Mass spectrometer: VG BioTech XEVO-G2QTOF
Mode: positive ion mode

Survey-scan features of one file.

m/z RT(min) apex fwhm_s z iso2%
154.965 0.07 1.3e2 2 - -
139.963 0.08 2.3e2 10 - -
145.951 0.08 2.2e2 2 - -
154.992 0.09 1.2e2 5 - -
186.978 0.10 1.6e2 1 - -
156.964 0.11 1.4e2 3 - -
97.969 0.12 3.2e2 5 - -
158.000 0.12 2.3e2 2 - -
139.967 0.13 1.5e2 5 - -
96.961 0.15 3.0e2 4 - -
142.962 0.15 2.4e2 2 - -
154.964 0.15 1.5e2 7 - -
118.948 0.16 1.5e2 5 - -
183.987 0.16 1.2e2 4 - -
142.959 0.17 2.8e2 3 - -
241.884 0.17 1.2e2 3 - -
145.927 0.19 2.6e2 4 - -
156.968 0.20 1.6e2 3 - -
187.956 0.20 1.5e2 3 - -
140.965 0.21 1.2e2 4 - -
147.934 0.21 1.5e2 2 - -
147.929 0.22 1.7e2 5 - -
186.981 0.22 1.5e2 5 - -
184.985 0.23 2.6e2 5 - -
146.936 0.23 1.6e2 8 - -
182.962 0.24 1.8e2 6 - -
139.985 0.24 1.3e2 4 - -
154.991 0.24 1.5e2 3 - -
161.969 0.25 1.5e2 3 - -
96.963 0.25 2.1e2 2 - -
117.935 0.26 3.8e2 6 - -
142.959 0.26 2.6e2 3 - -
154.963 0.26 1.4e2 2 - -
158.004 0.26 2.7e2 9 - -
96.961 0.28 2.3e2 1 - -
130.006 0.28 1.5e2 2 - -
89.938 0.29 1.6e2 1 - -
156.968 0.30 2.2e2 3 - -
149.932 0.30 1.9e2 14 - -
169.980 0.30 1.3e2 3 - -
158.002 0.31 2.5e2 4 - -
112.957 0.31 1.3e2 4 - -
145.954 0.31 2.1e2 6 - -
142.963 0.32 2.9e2 4 - -
146.940 0.32 1.3e2 3 - -
147.933 0.35 1.5e2 4 - -
107.950 0.35 3.2e2 7 - -
208.943 0.36 1.3e2 4 - -
147.930 0.37 1.7e2 5 - -
130.008 0.38 1.3e2 4 - -
184.986 0.39 3.3e2 6 - -
145.929 0.39 3.1e2 6 - -
96.965 0.39 1.6e2 3 - -
159.960 0.39 1.5e2 2 - -
157.999 0.40 1.7e2 3 - -
156.965 0.40 2.8e2 5 - -
154.965 0.41 2.8e2 3 - -
145.933 0.41 2.1e2 2 - -
146.936 0.42 2.0e2 4 - -
149.931 0.42 1.8e2 3 - -
187.959 0.42 1.7e2 4 - -
184.990 0.43 1.4e2 3 - -
130.006 0.44 1.5e2 4 - -
187.962 0.44 1.9e2 2 - -
143.958 0.45 3.5e2 3 - -
171.994 0.45 1.7e2 4 - -
89.940 0.45 1.6e2 1 - -
258.888 0.45 1.2e2 2 - -
159.967 0.46 3.9e2 6 - -
130.009 0.46 1.3e2 3 - -
154.968 0.47 2.0e2 4 - -
136.954 0.47 1.8e2 8 - -
149.927 0.47 1.5e2 3 - -
158.000 0.47 1.4e2 5 - -
153.126 0.47 1.4e2 7 - -
163.940 0.48 3.7e2 10 - -
147.933 0.48 1.7e2 3 - -
184.966 0.50 1.5e2 4 - -
139.963 0.51 2.0e2 4 - -
142.956 0.52 1.4e2 5 - -
145.957 0.53 1.4e2 3 - -
131.927 0.53 1.3e2 4 - -
106.992 0.53 1.5e2 2 - -
182.963 0.54 1.7e2 3 - -
114.970 0.54 1.2e2 2 - -
113.965 0.54 4.1e2 9 - -
96.960 0.55 2.7e2 4 - -
146.937 0.56 1.4e2 3 - -
140.996 0.56 1.3e2 5 - -
107.947 0.56 2.3e2 2 - -
158.004 0.56 2.2e2 10 - -
297.081 0.56 1.4e2 2 - -
142.962 0.57 2.3e2 4 - -
156.967 0.57 1.9e2 4 - -
184.985 0.57 3.0e2 5 1 -
149.932 0.57 1.4e2 4 - -
147.933 0.58 1.7e2 3 - -
130.006 0.58 1.4e2 2 - -
112.954 0.58 1.6e2 2 - -
258.885 0.59 1.5e2 2 - -
186.982 0.59 1.2e2 3 - -
97.967 0.60 3.0e2 5 - -
139.961 0.60 1.9e2 8 - -
145.951 0.60 1.5e2 2 - -
143.959 0.61 4.2e2 8 - -
171.994 0.61 1.8e2 3 - -
161.972 0.61 1.7e2 1 - -
142.958 0.61 1.9e2 5 - -
182.962 0.61 1.7e2 1 - -
145.928 0.62 3.7e2 5 - -
158.001 0.62 2.6e2 4 - -
89.941 0.63 1.4e2 4 - -
128.970 0.63 1.2e2 6 - -
112.954 0.66 1.3e2 4 - -
130.006 0.66 1.2e2 3 - -
149.936 0.66 1.5e2 3 - -
156.958 0.66 1.3e2 3 - -
107.950 0.67 2.2e2 5 - -
117.935 0.68 4.0e2 4 - -
156.968 0.68 1.8e2 5 - -
136.951 0.68 1.6e2 3 - -
113.962 0.69 4.2e2 7 - -
100.027 0.74 3.6e2 3 - -
141.055 0.86 2.1e2 8 - -
399.144 0.87 3.3e2 8 - -
120.065 0.89 4.0e2 5 - -
203.054 0.89 3.2e2 7 - -
81.035 0.89 2.0e2 7 - -
397.048 0.95 4.1e2 4 - -
174.078 0.95 4.1e2 10 - -
171.027 0.95 3.6e2 9 - -
95.049 0.95 3.6e2 4 - -
739.165 0.95 3.2e2 8 - -
101.023 0.95 3.0e2 5 - -
84.081 0.95 2.9e2 7 - -
99.047 0.96 3.6e2 8 - -
69.031 0.96 3.6e2 7 - -
113.102 0.96 3.3e2 4 - -
429.933 0.96 3.1e2 5 - -
124.039 0.96 2.6e2 8 - -
102.093 0.96 2.4e2 4 - -
305.031 0.96 2.0e2 9 - -
72.080 0.98 3.3e2 5 - -
333.967 0.98 2.3e2 10 - -
219.967 0.98 2.0e2 6 - -
369.907 0.98 1.5e2 8 - -
405.015 1.00 3.7e2 8 - -
254.968 1.00 2.8e2 8 - -
629.943 1.00 1.4e2 7 - -
368.011 1.00 1.4e2 11 - -
463.062 1.02 2.0e2 7 - -
324.167 1.02 1.6e2 7 - -
123.054 1.02 1.3e2 7 - -
279.981 1.05 1.5e2 7 - -
175.022 1.06 2.7e2 11 - -
259.963 1.06 2.3e2 9 - -
144.982 1.06 2.0e2 9 - -
619.974 1.06 1.5e2 12 - -
591.946 1.06 1.4e2 9 - -
216.968 1.08 2.3e2 9 - -
215.974 1.08 2.1e2 8 - -
383.896 1.08 1.7e2 7 - -
358.930 1.08 1.3e2 6 - -
177.956 1.08 3.7e2 12 - -
113.099 1.08 3.3e2 2 - -
241.925 1.08 3.1e2 8 - -
160.060 1.08 2.4e2 5 - -
215.970 1.08 1.7e2 10 - -
229.973 1.09 4.2e2 8 - -
233.947 1.09 2.4e2 6 - -
474.861 1.09 1.4e2 9 - -
275.979 1.10 3.7e2 3 - -
143.031 1.10 3.6e2 8 - -
324.974 1.10 2.4e2 4 - -
206.961 1.10 2.2e2 7 - -
172.985 1.10 2.0e2 10 - -
157.028 1.10 1.8e2 4 - -
123.010 1.10 1.6e2 3 - -
405.017 1.11 2.6e2 4 - -
99.007 1.11 1.7e2 6 - -
158.968 1.11 1.4e2 5 - -
186.998 1.11 1.4e2 5 - -
405.005 1.12 3.8e2 6 - -
291.021 1.12 3.3e2 5 - -
161.961 1.12 1.2e2 4 - -
293.012 1.13 2.0e2 6 - -
183.971 1.13 1.6e2 4 - -
333.952 1.13 1.6e2 9 - -
184.982 1.13 1.4e2 5 - -
189.958 1.13 1.3e2 16 - -
133.031 1.13 1.3e2 4 - -
167.975 1.13 1.3e2 5 - -
153.127 1.14 1.4e2 9 - -
143.126 1.14 1.5e2 5 - -
141.019 1.15 2.2e2 4 - -
131.033 1.15 2.0e2 20 - -
242.141 1.15 1.4e2 7 - -
143.959 1.15 1.3e2 5 - -
177.039 1.16 2.4e2 5 - -
380.966 1.16 1.5e2 8 - -
451.990 1.19 2.5e2 6 - -
217.953 1.19 1.4e2 6 - -
234.956 1.19 1.2e2 5 - -
344.924 1.20 3.9e2 12 - -
148.063 1.20 3.0e2 12 - -
128.069 1.20 2.3e2 7 - -
191.967 1.20 1.3e2 5 - -
287.982 1.21 2.8e2 11 - -
336.943 1.21 2.4e2 6 - -
173.960 1.21 1.9e2 12 - -
292.957 1.21 1.7e2 11 - -
273.945 1.21 1.5e2 8 - -
72.081 1.22 3.4e2 6 - -
187.940 1.22 2.9e2 10 - -
299.932 1.22 2.3e2 8 - -
343.926 1.22 2.2e2 4 - -
124.038 1.22 2.2e2 8 - -
492.890 1.22 2.0e2 5 - -
336.980 1.22 1.5e2 5 - -
223.947 1.22 1.4e2 5 - -
98.985 1.24 4.1e2 8 - -
130.124 1.24 3.4e2 9 - -
186.115 1.24 2.5e2 5 - -
264.967 1.24 2.2e2 10 - -
323.168 1.24 1.5e2 7 - -
136.061 1.24 1.2e2 7 - -
407.024 1.26 4.0e2 3 - -
343.908 1.26 2.2e2 6 - -
246.952 1.26 2.2e2 9 - -
186.107 1.26 1.9e2 9 - -
158.021 1.26 1.7e2 9 - -
134.045 1.26 1.4e2 4 - -
130.015 1.26 1.4e2 8 - -
245.946 1.27 2.2e2 21 - -
172.007 1.27 1.8e2 9 - -
172.057 1.27 1.7e2 10 - -
382.019 1.27 1.4e2 10 - -
232.985 1.29 1.7e2 11 - -
391.994 1.32 3.6e2 11 - -
395.983 1.32 2.9e2 9 - -
348.071 1.32 2.8e2 9 - -
232.991 1.32 2.5e2 6 - -
292.963 1.32 2.2e2 7 - -
176.093 1.32 2.0e2 7 - -
227.931 1.32 1.3e2 11 - -
246.955 1.34 1.9e2 6 - -
172.977 1.34 1.5e2 9 - -
143.952 1.36 2.1e2 17 - -
141.005 1.36 1.7e2 14 - -
287.987 1.36 1.2e2 12 - -
242.984 1.37 2.3e2 19 - -
231.097 1.37 1.6e2 6 - -
336.949 1.37 1.3e2 17 - -
158.959 1.39 3.6e2 4 - -
287.971 1.39 1.8e2 11 - -
242.139 1.39 1.5e2 10 - -
144.012 1.39 1.3e2 4 - -
589.865 1.41 1.9e2 12 - -
245.060 1.41 1.7e2 8 - -
291.015 1.41 1.6e2 20 - -
431.934 1.41 1.5e2 4 - -
130.048 1.42 2.9e2 11 - -
682.918 1.46 4.1e2 13 - -
420.979 1.46 1.3e2 16 - -
492.900 1.48 3.1e2 6 - -
232.991 1.48 2.3e2 8 - -
87.007 1.48 2.3e2 11 - -
187.936 1.48 2.1e2 14 - -
303.988 1.48 1.9e2 11 - -
115.041 1.48 1.3e2 16 - -
442.972 1.50 2.4e2 11 - -
273.940 1.50 1.8e2 8 - -
141.008 1.50 1.8e2 10 - -
436.988 1.50 1.8e2 16 - -
176.022 1.50 1.7e2 11 - -
308.027 1.50 1.4e2 8 - -
262.998 1.50 1.3e2 9 - -
68.997 1.52 4.1e2 8 - -
347.976 1.52 3.8e2 25 - -
874.940 1.52 2.9e2 5 - -
148.030 1.52 2.3e2 12 - -
245.951 1.52 1.9e2 12 - -
160.094 1.52 1.3e2 30 - -
212.005 1.53 2.5e2 13 - -
176.033 1.53 1.3e2 8 - -
288.146 1.55 2.8e2 10 - -
439.990 1.55 2.3e2 16 1 -
187.986 1.55 2.2e2 22 - -
141.000 1.55 1.3e2 10 - -
200.166 1.59 2.4e2 9 - -
148.062 1.60 4.0e2 7 - -
440.989 1.60 2.2e2 2 - -
242.979 1.60 2.1e2 9 - -
113.965 1.60 2.0e2 5 - -
84.047 1.60 1.4e2 7 - -
143.948 1.60 1.2e2 10 - -
289.981 1.61 1.8e2 24 - -
123.054 1.61 1.6e2 11 - -
153.128 1.61 1.2e2 9 - -
246.960 1.62 1.3e2 5 - -
428.029 1.63 1.4e2 3 - -
245.937 1.63 1.3e2 8 - -
202.950 1.64 3.4e2 3 - -
143.953 1.64 2.3e2 4 - -
335.980 1.64 1.3e2 12 - -
140.008 1.65 2.6e2 4 - -
68.999 1.65 1.2e2 2 - -
149.931 1.65 1.2e2 5 - -
135.947 1.66 1.2e2 3 - -
118.942 1.67 2.0e2 3 - -
228.966 1.67 1.7e2 2 - -
186.955 1.67 1.6e2 5 - -
143.957 1.67 2.6e2 3 - -
114.055 1.68 1.7e2 11 - -
215.019 1.68 1.5e2 6 - -
174.075 1.69 1.4e2 1 - -
184.985 1.69 2.9e2 4 - -
114.972 1.69 1.6e2 4 - -
128.107 1.69 1.3e2 10 - -
264.968 1.69 1.3e2 5 - -
144.065 1.72 2.1e2 3 - -
242.981 1.72 2.0e2 4 - -
158.005 1.72 2.0e2 4 - -
202.946 1.72 2.8e2 5 - -
135.944 1.72 2.0e2 13 - -
84.044 1.72 1.8e2 5 - -
202.958 1.73 2.5e2 3 - -
287.984 1.73 1.9e2 8 - -
112.095 1.73 1.8e2 7 - -
186.109 1.73 1.4e2 2 - -
101.022 1.73 4.1e2 2 - -
127.038 1.73 1.6e2 4 - -
153.127 1.73 1.5e2 4 - -
131.054 1.73 1.4e2 8 - -
186.114 1.73 1.3e2 4 - -
102.054 1.73 1.3e2 6 - -
158.117 1.74 2.7e2 5 - -
189.040 1.74 1.3e2 5 - -
113.963 1.75 3.2e2 8 - -
112.092 1.75 2.0e2 2 - -
424.088 1.75 2.5e2 3 - -
98.982 1.75 1.8e2 4 - -
144.062 1.75 1.2e2 2 - -
201.953 1.76 3.9e2 7 - -
261.939 1.76 2.2e2 5 - -
176.093 1.76 1.4e2 13 - -
213.976 1.76 1.4e2 5 - -
242.624 1.77 2.5e2 5 - -
179.046 1.77 1.6e2 5 - -
147.043 1.77 1.4e2 8 - -
96.964 1.77 1.2e2 3 - -
140.107 1.78 2.1e2 5 - -
289.974 1.78 1.9e2 3 1 -
189.954 1.79 1.6e2 4 - -
242.068 1.79 1.6e2 5 - -
287.972 1.79 1.5e2 8 - -
73.029 1.79 1.3e2 4 - -
201.990 1.79 1.2e2 4 - -
175.089 1.80 3.2e2 4 - -
319.979 1.80 2.6e2 4 - -
335.932 1.80 1.2e2 7 - -
175.086 1.81 2.5e2 5 - -
147.928 1.81 1.4e2 2 - -
335.940 1.82 2.3e2 8 - -
393.988 1.82 2.2e2 4 - -
158.002 1.83 4.2e2 5 - -
135.068 1.83 2.0e2 5 - -
166.088 1.83 1.3e2 8 - -
210.928 1.84 1.4e2 5 - -
136.063 1.86 1.6e2 5 - -
130.027 1.86 1.4e2 6 - -
166.083 1.86 1.4e2 6 - -
171.992 1.87 2.7e2 13 - -
237.086 1.87 2.2e2 4 - -
163.039 1.87 2.0e2 4 - -
148.062 1.87 2.0e2 3 - -
335.948 1.87 1.4e2 6 - -
291.954 1.88 3.1e2 8 - -
111.005 1.88 3.1e2 2 - -
242.982 1.88 2.4e2 6 - -
147.033 1.88 2.3e2 6 - -
287.979 1.88 1.4e2 7 - -
111.017 1.89 1.3e2 9 - -
393.980 1.90 1.2e2 6 - -
182.992 1.90 1.2e2 2 - -
149.929 1.91 1.4e2 3 - -
405.093 1.91 1.3e2 4 - -
138.997 1.92 2.6e2 4 - -
241.157 1.92 2.4e2 5 - -
284.099 1.92 1.9e2 2 - -
130.053 1.92 1.8e2 3 - -
159.962 1.92 1.6e2 7 - -
193.930 1.93 1.4e2 2 - -
111.021 1.94 3.0e2 5 - -
476.132 1.94 2.0e2 2 - -
186.076 1.94 1.8e2 3 - -
143.955 1.94 1.3e2 3 - -
186.074 1.94 2.6e2 3 - -
127.039 1.94 1.4e2 9 - -
153.129 1.94 1.3e2 7 - -
